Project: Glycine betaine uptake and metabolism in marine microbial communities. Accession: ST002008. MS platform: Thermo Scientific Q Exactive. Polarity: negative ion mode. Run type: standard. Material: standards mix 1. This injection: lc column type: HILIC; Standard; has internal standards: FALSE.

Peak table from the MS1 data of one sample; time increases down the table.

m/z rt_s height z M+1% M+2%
166.0615 1143 1.4e5 - - -
72.0079 1143 1.3e5 - - -
89.0233 1144 1.6e5 - - -
96.9686 1144 1.6e5 - - -
103.0390 1145 1.2e5 - - -
256.9468 1146 1.9e5 - - -
129.0548 1146 1.6e5 - - -
138.0188 1146 1.3e5 - - -
92.0494 1146 8.7e4 - - -
114.0185 1147 2.1e5 - - -
187.0619 1147 2.0e5 - - -
134.0715 1147 1.5e5 - - -
150.0301 1147 1.2e5 - - -
152.0457 1148 1.3e5 - - -
60.8696 1149 7.1e5 - - -
76.9902 1155 7.0e5 - - -
111.9364 1155 1.1e5 - - -
192.9718 1155 1.8e5 - - -
284.2682 1155 1.4e5 - - -
60.9670 1156 4.3e5 - - -
61.0359 1156 2.8e5 - - -
61.0103 1156 1.7e5 - - -
100.0393 1156 1.4e5 - - -
110.0430 1156 1.3e5 - - -
86.0236 1157 3.1e5 - - -
215.0739 1157 1.8e5 - - -
214.0801 1157 1.2e5 - - -
60.9744 1158 2.1e5 - - -
157.0512 1159 6.6e5 - - -
159.0668 1159 6.4e5 - - -
175.0619 1159 4.4e5 - - -
164.0458 1159 2.6e5 - - -
146.0715 1159 2.6e5 - - -
146.0351 1159 2.3e5 - - -
166.0615 1159 2.3e5 - - -
173.0826 1159 2.0e5 - - -
184.0622 1159 1.9e5 - - -
193.0726 1159 1.7e5 - - -
134.9720 1159 1.3e5 - - -
108.0385 1159 1.1e5 - - -
154.9714 1159 1.1e5 - - -
272.9242 1160 1.2e5 - - -
190.0729 1163 2.5e5 - - -
172.0623 1163 2.2e5 - - -
201.0777 1163 2.1e5 - - -
228.0890 1163 1.6e5 - - -
178.0617 1163 8.9e4 - - -
60.8695 1164 6.5e5 - - -
150.0664 1164 4.8e5 - - -
139.0503 1164 1.5e5 - - -
135.0555 1164 1.2e5 - - -
100.0029 1164 1.2e5 - - -
171.1383 1164 1.1e5 - - -
227.9834 1165 2.0e5 - - -
66.0086 1167 4.7e5 - - -
97.0396 1167 2.5e5 - - -
61.0041 1167 2.4e5 - - -
134.0715 1167 1.8e5 - - -
140.0456 1167 1.8e5 - - -
72.9919 1167 1.3e5 - - -
115.0754 1168 3.8e5 - - -
256.9468 1168 1.1e5 - - -
61.9983 1168 2.4e5 - - -
165.0187 1168 1.6e5 - - -
210.0591 1169 1.4e5 - - -
61.0170 1170 7.3e5 - - -
60.9668 1170 6.3e5 - - -
117.0183 1171 3.4e5 - - -
199.1699 1171 1.3e5 - - -
123.9011 1171 1.3e5 - - -
192.9630 1171 1.1e5 - - -
256.2365 1172 2.1e5 - - -
138.0188 1172 1.3e5 - - -
134.9721 1172 1.0e5 - - -
109.9409 1173 3.1e5 - - -
112.9845 1173 2.5e5 - - -
171.1384 1174 1.3e5 - - -
61.9983 1175 2.1e5 - - -
61.0269 1176 3.2e5 - - -
94.0035 1176 2.0e5 - - -
76.0028 1176 1.9e5 - - -
171.1020 1177 9.6e4 - - -
60.9668 1178 3.4e5 - - -
107.0240 1179 7.5e5 - - -
157.0512 1179 6.3e5 - - -
110.0349 1179 6.2e5 - - -
162.0666 1179 6.2e5 - - -
123.0554 1179 6.1e5 - - -
81.0446 1179 5.8e5 - - -
90.0086 1179 5.6e5 - - -
93.0083 1179 5.0e5 - - -
125.0346 1179 4.4e5 - - -
149.0460 1179 4.2e5 - - -
147.0668 1179 4.1e5 - - -
121.0397 1179 4.0e5 - - -
187.0619 1179 3.7e5 - - -
138.0663 1179 3.6e5 - - -
111.0553 1179 3.6e5 - - -
144.0558 1179 3.2e5 - - -
152.0457 1179 3.2e5 - - -
202.0731 1179 3.1e5 - - -
116.0244 1179 3.1e5 - - -
133.0398 1179 3.0e5 - - -
173.0462 1179 3.0e5 - - -
146.0715 1179 2.7e5 - - -
139.0503 1179 2.5e5 - - -
166.0616 1179 2.4e5 - - -
150.0300 1179 2.3e5 - - -
158.0464 1179 1.9e5 - - -
193.0727 1179 1.4e5 - - -
180.0772 1179 1.2e5 - - -
225.0894 1179 1.2e5 - - -
82.0287 1180 7.6e5 - - -
120.0557 1180 6.6e5 - - -
150.0665 1180 5.8e5 - - -
159.0668 1180 5.7e5 - - -
133.0510 1180 5.2e5 - - -
171.0670 1180 5.1e5 - - -
108.0192 1180 4.6e5 - - -
124.0506 1180 4.5e5 - - -
189.0776 1180 4.4e5 - - -
82.0399 1180 4.1e5 - - -
186.0781 1180 3.5e5 - - -
173.0826 1180 1.9e5 - - -
127.0503 1180 1.8e5 - - -
184.0623 1180 1.3e5 - - -
101.0345 1180 8.6e4 - - -
96.0556 1180 2.3e5 - - -
61.0093 1180 2.0e5 - - -
76.9868 1180 1.8e5 - - -
87.0188 1180 1.4e5 - - -
191.0934 1180 1.2e5 - - -
152.9827 1181 4.5e5 - - -
191.0570 1181 1.6e5 - - -
178.0616 1181 1.6e5 - - -
108.0386 1181 1.3e5 - - -
205.0728 1181 1.2e5 - - -
61.0049 1182 2.2e5 - - -
129.0547 1182 2.0e5 - - -
100.0029 1182 1.1e5 - - -
108.0556 1182 1.1e5 - - -
66.0086 1183 6.7e5 - - -
175.0619 1183 5.2e5 - - -
65.9972 1183 3.6e5 - - -
216.0889 1183 2.5e5 - - -
140.0456 1183 2.3e5 - - -
113.0345 1183 2.2e5 - - -
188.0572 1183 1.2e5 - - -
98.0348 1183 1.2e5 - - -
60.8696 1186 6.3e5 - - -
199.1699 1186 1.3e5 - - -
60.9790 1187 2.5e5 - - -
168.9604 1187 1.4e5 - - -
171.1385 1187 1.2e5 - - -
60.9668 1188 3.9e5 - - -
60.7634 1189 1.4e5 - - -
138.0188 1189 1.1e5 - - -
118.0400 1190 7.2e5 - - -
162.0665 1190 4.7e5 - - -
121.0396 1190 4.1e5 - - -
119.0241 1190 3.5e5 - - -
132.9834 1191 6.8e5 - - -
215.0740 1192 1.4e5 - - -
256.2363 1192 1.5e5 - - -
159.0669 1193 6.4e5 - - -
175.0619 1193 5.5e5 - - -
149.0460 1193 4.4e5 - - -
172.0622 1193 3.4e5 - - -
198.0781 1193 2.7e5 - - -
133.0592 1193 1.6e5 - - -
127.0502 1193 1.5e5 - - -
227.9834 1195 2.1e5 - - -
60.9787 1196 2.1e5 - - -
72.0079 1197 1.4e5 - - -
143.0705 1197 9.5e4 - - -
214.0803 1198 1.3e5 - - -
105.9348 1199 2.4e5 - - -
63.9995 1199 1.8e5 - - -
142.9622 1199 1.5e5 - - -
87.0188 1200 1.1e5 - - -
122.0349 1203 7.2e5 - - -
134.0350 1203 6.9e5 - - -
61.0023 1203 6.4e5 - - -
99.0188 1203 3.3e5 - - -
60.9735 1203 2.2e5 - - -
138.0299 1203 1.4e5 - - -
100.0393 1203 1.3e5 - - -
60.9670 1204 7.3e5 - - -
61.0359 1204 2.5e5 - - -
289.8970 1205 9.2e4 - - -
103.0390 1206 9.8e4 - - -
213.0730 1208 1.7e5 - - -
61.0089 1208 1.6e5 - - -
112.9981 1208 1.4e5 - - -
173.0826 1208 1.2e5 - - -
134.0715 1208 9.9e4 - - -
141.9655 1209 1.3e5 - - -
165.0187 1210 1.2e5 - - -
166.0616 1210 1.1e5 - - -
158.0075 1211 2.7e5 - - -
129.0911 1211 1.7e5 - - -
60.8696 1212 5.9e5 - - -
339.9046 1212 1.6e5 - - -
131.0354 1215 6.7e5 - - -
134.0350 1215 6.3e5 - - -
175.0619 1215 5.9e5 - - -
118.0400 1215 5.7e5 - - -
130.0401 1215 5.0e5 - - -
90.0086 1215 3.5e5 - - -
162.0665 1215 3.2e5 - - -
93.0083 1215 3.0e5 - - -
61.0270 1215 2.9e5 - - -
173.0462 1215 2.6e5 - - -
187.0621 1215 2.4e5 - - -
201.0777 1215 2.3e5 - - -
146.0350 1215 2.2e5 - - -
116.0244 1215 2.1e5 - - -
119.0241 1215 2.1e5 - - -
146.0714 1215 2.0e5 - - -
133.0398 1215 1.7e5 - - -
216.0889 1215 1.5e5 - - -
135.0555 1215 1.3e5 - - -
214.0806 1215 9.5e4 - - -
100.0029 1216 9.7e4 - - -
160.0509 1217 2.0e5 - - -
172.0622 1217 1.8e5 - - -
144.0558 1217 1.8e5 - - -
123.0190 1217 1.2e5 - - -
118.0080 1217 7.1e5 - - -
84.0079 1217 1.9e5 - - -
122.9665 1218 3.5e5 - - -
259.9199 1218 1.6e5 - - -
120.9713 1219 6.1e5 - - -
115.0390 1220 2.7e5 - - -
256.2365 1220 1.6e5 - - -
256.9113 1220 1.3e5 - - -
138.0188 1221 1.5e5 - - -
157.1226 1222 4.6e5 - - -
292.9061 1222 2.0e5 - - -
165.0405 1222 8.8e4 - - -
156.9076 1223 1.4e5 - - -
61.0268 1224 2.8e5 - - -
227.9838 1224 2.1e5 - - -
214.0800 1224 1.1e5 - - -
87.0188 1225 1.4e5 - - -
168.9604 1225 1.0e5 - - -
228.9318 1226 2.2e5 - - -
210.0592 1226 1.4e5 - - -
118.0401 1227 6.6e5 - - -
157.0512 1227 5.9e5 - - -
121.0509 1227 5.8e5 - - -
189.0777 1227 4.1e5 - - -
162.0666 1227 3.7e5 - - -
124.0506 1227 3.7e5 - - -
187.0620 1227 3.6e5 - - -
186.0779 1227 3.5e5 - - -
137.0347 1227 3.3e5 - - -
93.0083 1227 2.8e5 - - -
202.0731 1227 2.8e5 - - -
172.0623 1227 2.7e5 - - -
164.0458 1227 2.5e5 - - -
144.0558 1227 2.3e5 - - -
133.0398 1227 2.2e5 - - -
198.0781 1227 2.0e5 - - -
123.0190 1227 1.9e5 - - -
108.0556 1227 1.1e5 - - -
60.9670 1228 5.6e5 - - -
160.0509 1228 2.6e5 - - -
152.0459 1228 2.4e5 - - -
116.0244 1228 2.3e5 - - -
113.0346 1228 2.2e5 - - -
173.0826 1228 2.0e5 - - -
150.0301 1228 1.9e5 - - -
76.0028 1228 1.8e5 - - -
127.0503 1228 1.7e5 - - -
193.0727 1228 1.6e5 - - -
96.0556 1228 1.4e5 - - -
134.0715 1228 1.4e5 - - -
165.0775 1228 1.3e5 - - -
112.0394 1228 1.1e5 - - -
138.0300 1228 1.0e5 - - -
104.0244 1228 1.0e5 - - -
61.0058 1230 1.9e5 - - -
171.1384 1230 1.8e5 - - -
92.0495 1230 1.0e5 - - -
61.0171 1232 6.8e5 - - -
60.9669 1232 6.5e5 - - -
238.9487 1232 2.3e5 - - -
188.9390 1232 1.7e5 - - -
247.9118 1232 1.2e5 - - -
268.9186 1232 8.8e4 - - -
222.9148 1233 1.5e5 - - -
110.0237 1233 1.3e5 - - -
142.9623 1233 1.2e5 - - -
143.0705 1233 8.7e4 - - -
198.0781 1235 1.9e5 - - -
156.9076 1235 1.3e5 - - -
114.9853 1235 1.2e5 - - -
199.1699 1235 1.0e5 - - -
60.8696 1236 7.2e5 - - -
120.0557 1236 6.7e5 - - -
174.0667 1236 1.1e5 - - -
66.0086 1237 6.9e5 - - -
123.0554 1237 6.0e5 - - -
130.0401 1237 6.0e5 - - -
150.0665 1237 6.0e5 - - -
105.0447 1237 5.8e5 - - -
133.0510 1237 5.4e5 - - -
121.0397 1237 5.2e5 - - -
159.0669 1237 4.9e5 - - -
147.0668 1237 4.8e5 - - -
108.0192 1237 4.7e5 - - -
110.0349 1237 4.3e5 - - -
149.0460 1237 4.2e5 - - -
90.0086 1237 3.9e5 - - -
125.0346 1237 3.5e5 - - -
146.0351 1237 2.8e5 - - -
201.0778 1237 2.7e5 - - -
67.0290 1237 2.7e5 - - -
173.0463 1237 2.6e5 - - -
161.0461 1237 2.6e5 - - -
69.0082 1237 2.4e5 - - -
202.0731 1237 2.1e5 - - -
94.0286 1237 2.1e5 - - -
110.0431 1237 2.0e5 - - -
140.0457 1237 1.8e5 - - -
150.0300 1237 1.8e5 - - -
191.0570 1237 1.7e5 - - -
216.0889 1237 1.5e5 - - -
146.0716 1237 1.4e5 - - -
119.0605 1237 1.2e5 - - -
183.0670 1237 1.2e5 - - -
82.0287 1238 6.7e5 - - -
99.0189 1238 3.4e5 - - -
72.0079 1238 1.9e5 - - -
116.0244 1238 1.8e5 - - -
94.0035 1238 1.8e5 - - -
112.0394 1238 1.4e5 - - -
98.0349 1238 1.4e5 - - -
205.0729 1238 1.1e5 - - -
108.0556 1239 8.7e4 - - -
60.9474 1240 3.1e5 - - -
61.0359 1240 2.3e5 - - -
112.9982 1240 1.5e5 - - -
239.9232 1240 1.4e5 - - -
60.8696 1242 7.2e5 - - -
249.4231 1242 1.2e5 - - -
248.9222 1243 1.8e5 - - -
60.9567 1244 3.7e5 - - -
63.9995 1244 1.9e5 - - -
171.1384 1244 1.5e5 - - -
141.9655 1244 1.5e5 - - -
129.0547 1245 2.1e5 - - -
138.0187 1245 1.3e5 - - -
268.9187 1246 1.6e5 - - -
222.9148 1246 1.5e5 - - -
60.9670 1249 5.6e5 - - -
239.9233 1249 1.2e5 - - -
100.0029 1251 1.3e5 - - -
210.0591 1251 1.1e5 - - -
96.0556 1252 1.1e5 - - -
227.9833 1253 2.2e5 - - -
135.0554 1253 1.6e5 - - -
146.0715 1254 2.0e5 - - -
259.9198 1254 1.7e5 - - -
228.0888 1254 1.3e5 - - -
105.0447 1255 5.2e5 - - -
93.0083 1255 3.1e5 - - -
173.0826 1255 2.1e5 - - -
202.0731 1255 2.1e5 - - -
63.9995 1255 1.7e5 - - -
178.0617 1255 1.6e5 - - -
146.0351 1255 1.6e5 - - -
184.0623 1255 1.2e5 - - -
107.0240 1255 6.3e5 - - -
124.0506 1255 4.5e5 - - -
130.0401 1255 4.4e5 - - -
110.0349 1255 3.8e5 - - -
140.0456 1255 2.6e5 - - -
69.0082 1255 2.5e5 - - -
152.0458 1255 2.2e5 - - -
134.0714 1255 2.0e5 - - -
127.0503 1255 1.9e5 - - -
87.0188 1255 1.6e5 - - -
112.0394 1255 1.5e5 - - -
214.0803 1255 1.4e5 - - -
104.0243 1255 1.0e5 - - -
76.9868 1256 1.5e5 - - -
60.9668 1257 5.1e5 - - -
61.0270 1258 3.5e5 - - -
134.9810 1258 2.2e5 - - -
60.7634 1259 1.5e5 - - -
60.9739 1261 1.8e5 - - -
60.8696 1262 7.4e5 - - -
111.9364 1263 9.2e4 - - -
130.0401 1264 7.2e5 - - -
118.0400 1264 6.9e5 - - -
90.0086 1264 6.6e5 - - -
107.0434 1264 5.5e5 - - -
93.0083 1264 4.9e5 - - -
